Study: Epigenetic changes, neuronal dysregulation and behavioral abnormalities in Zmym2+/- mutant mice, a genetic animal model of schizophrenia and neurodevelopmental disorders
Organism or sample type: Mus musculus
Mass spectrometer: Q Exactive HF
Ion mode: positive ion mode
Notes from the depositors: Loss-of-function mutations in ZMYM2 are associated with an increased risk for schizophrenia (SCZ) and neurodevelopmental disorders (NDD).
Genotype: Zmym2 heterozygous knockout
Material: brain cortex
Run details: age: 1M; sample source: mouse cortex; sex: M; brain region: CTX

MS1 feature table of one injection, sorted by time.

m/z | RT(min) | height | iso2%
140.107 | 5.75 | 3.3e5 | -
144.982 | 5.75 | 2.1e6 | -
414.430 | 5.76 | 2.9e5 | -
123.056 | 5.77 | 5.3e5 | -
118.065 | 5.77 | 3.7e5 | -
125.071 | 5.77 | 1.0e6 | -
270.316 | 5.77 | 1.0e6 | -
330.300 | 5.78 | 1.1e6 | -
186.222 | 5.78 | 7.7e5 | -
114.067 | 5.78 | 7.1e5 | -
104.071 | 5.79 | 2.5e5 | -
386.399 | 5.79 | 6.2e5 | -
198.185 | 5.80 | 1.9e6 | -
196.170 | 5.81 | 1.1e6 | -
158.027 | 5.81 | 5.7e5 | -
123.056 | 5.81 | 5.8e5 | -
309.326 | 5.82 | 1.1e6 | -
146.980 | 5.82 | 1.1e6 | -
124.087 | 5.82 | 1.4e6 | -
242.284 | 5.82 | 1.1e6 | -
186.222 | 5.82 | 8.7e5 | -
104.071 | 5.82 | 2.6e5 | -
148.061 | 5.83 | 5.1e5 | -
358.368 | 5.83 | 3.9e5 | -
112.051 | 5.83 | 3.8e5 | -
144.982 | 5.84 | 2.5e6 | -
125.071 | 5.84 | 9.8e5 | -
182.985 | 5.85 | 4.9e5 | -
124.087 | 5.86 | 1.5e6 | -
196.170 | 5.86 | 1.1e6 | -
286.310 | 5.86 | 8.3e5 | -
310.310 | 5.87 | 7.5e5 | -
281.295 | 5.87 | 2.2e6 | 2
146.980 | 5.87 | 1.2e6 | -
112.051 | 5.87 | 8.1e5 | -
258.108 | 5.87 | 6.8e5 | -
302.269 | 5.87 | 3.0e5 | -
100.076 | 5.87 | 2.2e6 | -
340.394 | 5.87 | 1.5e6 | 3
148.061 | 5.87 | 4.7e5 | -
202.071 | 5.87 | 2.6e5 | -
147.077 | 5.87 | 2.5e5 | -
166.072 | 5.88 | 5.3e5 | -
114.066 | 5.88 | 6.5e5 | -
123.056 | 5.88 | 5.6e5 | -
330.336 | 5.89 | 8.1e5 | -
228.269 | 5.89 | 5.7e5 | -
796.585 | 5.89 | 5.1e5 | 11
159.113 | 5.89 | 3.3e5 | -
284.295 | 5.89 | 1.6e6 | -
314.305 | 5.89 | 3.6e5 | 6
326.305 | 5.89 | 2.6e5 | -
196.170 | 5.90 | 1.0e6 | -
272.295 | 5.90 | 5.5e5 | -
146.980 | 5.91 | 1.1e6 | -
186.222 | 5.91 | 1.5e6 | -
100.076 | 5.91 | 2.2e6 | -
124.087 | 5.91 | 1.6e6 | -
166.073 | 5.91 | 1.3e6 | -
258.279 | 5.92 | 1.6e6 | -
75.071 | 5.92 | 2.8e5 | -
244.264 | 5.92 | 1.4e6 | -
318.328 | 5.92 | 2.7e5 | -
388.254 | 5.93 | 8.3e5 | -
114.067 | 5.93 | 7.0e5 | -
224.113 | 5.93 | 3.1e5 | -
100.076 | 5.94 | 2.2e6 | -
166.073 | 5.94 | 1.3e6 | -
312.362 | 5.94 | 1.1e6 | 2
196.170 | 5.94 | 1.0e6 | -
242.284 | 5.94 | 6.6e5 | -
144.982 | 5.94 | 2.7e6 | -
146.980 | 5.94 | 1.3e6 | -
118.086 | 5.94 | 2.7e5 | -
430.389 | 5.95 | 2.2e6 | 4
280.263 | 5.95 | 1.2e6 | -
200.238 | 5.95 | 1.2e6 | -
286.274 | 5.95 | 8.8e5 | 9
124.087 | 5.96 | 1.8e6 | -
307.044 | 5.96 | 4.1e5 | -
291.070 | 5.96 | 3.8e5 | -
246.095 | 5.96 | 3.3e5 | -
159.028 | 5.96 | 2.9e5 | -
144.982 | 5.96 | 2.9e6 | -
112.051 | 5.96 | 2.7e6 | -
198.185 | 5.96 | 1.9e6 | -
114.066 | 5.96 | 6.9e5 | -
123.056 | 5.96 | 5.2e5 | -
428.373 | 5.96 | 4.5e5 | -
125.071 | 5.98 | 9.8e5 | -
166.098 | 5.98 | 6.2e5 | -
288.281 | 5.98 | 3.9e5 | -
213.114 | 5.98 | 2.7e5 | -
124.087 | 5.99 | 1.8e6 | -
114.066 | 6.00 | 8.2e5 | -
402.358 | 6.00 | 1.8e6 | 3
72.071 | 6.00 | 3.6e5 | -
554.288 | 6.01 | 4.5e5 | -
108.081 | 6.01 | 2.6e5 | -
124.087 | 6.01 | 2.0e6 | -
746.570 | 6.01 | 4.9e5 | 9
473.334 | 6.01 | 3.3e5 | -
72.072 | 6.01 | 2.9e5 | -
489.184 | 6.02 | 7.1e5 | -
232.255 | 6.02 | 3.3e5 | -
318.300 | 6.03 | 9.2e5 | -
509.161 | 6.03 | 7.9e5 | -
245.096 | 6.04 | 2.6e6 | -
266.075 | 6.04 | 1.6e6 | -
196.170 | 6.04 | 9.7e5 | -
116.107 | 6.04 | 4.1e5 | -
146.980 | 6.04 | 1.4e6 | -
182.985 | 6.04 | 6.6e5 | -
113.048 | 6.04 | 3.5e5 | -
332.316 | 6.04 | 3.4e5 | -
282.049 | 6.05 | 7.0e5 | -
272.151 | 6.05 | 6.9e5 | -
198.186 | 6.05 | 1.8e6 | -
111.092 | 6.05 | 6.3e5 | -
156.138 | 6.05 | 3.9e5 | -
304.284 | 6.05 | 3.1e5 | -
113.054 | 6.06 | 9.4e5 | -
137.046 | 6.06 | 8.0e5 | -
118.086 | 6.06 | 2.9e5 | -
116.107 | 6.07 | 6.3e5 | -
114.067 | 6.08 | 6.2e5 | -
339.337 | 6.08 | 3.7e5 | -
188.201 | 6.08 | 3.1e5 | -
344.316 | 6.08 | 3.0e5 | -
165.114 | 6.09 | 2.4e6 | -
100.076 | 6.09 | 2.3e6 | -
196.170 | 6.09 | 1.0e6 | -
116.107 | 6.09 | 8.2e5 | -
365.105 | 6.09 | 1.1e6 | -
74.097 | 6.09 | 2.7e5 | -
231.135 | 6.10 | 1.0e6 | -
307.044 | 6.10 | 3.2e5 | -
124.087 | 6.10 | 3.1e6 | -
141.959 | 6.10 | 3.8e5 | -
198.186 | 6.11 | 1.9e6 | -
277.089 | 6.11 | 1.5e6 | -
126.022 | 6.11 | 1.1e6 | -
293.063 | 6.11 | 4.4e5 | -
291.070 | 6.11 | 2.9e5 | -
130.159 | 6.11 | 2.4e6 | -
196.170 | 6.11 | 1.1e6 | -
137.046 | 6.11 | 1.1e6 | -
125.071 | 6.11 | 8.0e5 | -
166.098 | 6.11 | 5.7e5 | -
182.191 | 6.11 | 4.6e5 | -
172.206 | 6.11 | 4.4e5 | -
159.028 | 6.11 | 2.6e5 | -
158.027 | 6.12 | 4.6e5 | -
146.981 | 6.12 | 2.0e6 | -
116.107 | 6.13 | 1.2e6 | -
228.269 | 6.13 | 1.0e6 | -
471.184 | 6.13 | 8.5e5 | 5
316.285 | 6.14 | 2.5e6 | 2
125.071 | 6.14 | 7.6e5 | -
166.098 | 6.14 | 5.8e5 | -
123.056 | 6.14 | 4.9e5 | -
100.076 | 6.15 | 2.4e6 | -
455.189 | 6.15 | 7.2e5 | -
228.269 | 6.16 | 1.8e6 | -
228.098 | 6.16 | 1.6e6 | -
137.046 | 6.16 | 1.3e6 | -
258.108 | 6.16 | 2.6e5 | -
131.163 | 6.16 | 3.2e6 | -
334.295 | 6.16 | 5.8e5 | -
122.097 | 6.16 | 3.4e5 | -
148.004 | 6.17 | 3.1e6 | -
318.300 | 6.17 | 5.9e5 | -
302.269 | 6.17 | 3.9e5 | -
269.088 | 6.18 | 8.1e5 | -
268.104 | 6.18 | 5.2e5 | -
284.099 | 6.18 | 3.1e5 | -
283.274 | 6.19 | 2.8e5 | -
752.094 | 6.19 | 6.5e5 | -
143.049 | 6.20 | 2.3e6 | -
518.093 | 6.20 | 7.8e5 | -
760.606 | 6.20 | 2.7e5 | -
628.075 | 6.20 | 2.4e6 | -
627.083 | 6.20 | 1.4e6 | -
688.587 | 6.20 | 1.4e6 | -
432.280 | 6.20 | 5.8e5 | -
751.595 | 6.20 | 4.2e5 | -
80.964 | 6.20 | 3.0e5 | -
253.040 | 6.20 | 1.4e6 | -
252.036 | 6.20 | 1.3e6 | -
753.090 | 6.20 | 6.1e5 | -
690.087 | 6.20 | 2.8e5 | -
127.019 | 6.21 | 1.7e6 | -
697.101 | 6.21 | 4.6e5 | -
759.608 | 6.21 | 3.8e5 | -
143.049 | 6.21 | 2.5e6 | -
167.049 | 6.21 | 2.3e6 | 7
751.094 | 6.21 | 2.2e6 | -
378.047 | 6.21 | 1.1e6 | -
530.325 | 6.21 | 8.8e5 | -
629.079 | 6.21 | 4.5e5 | -
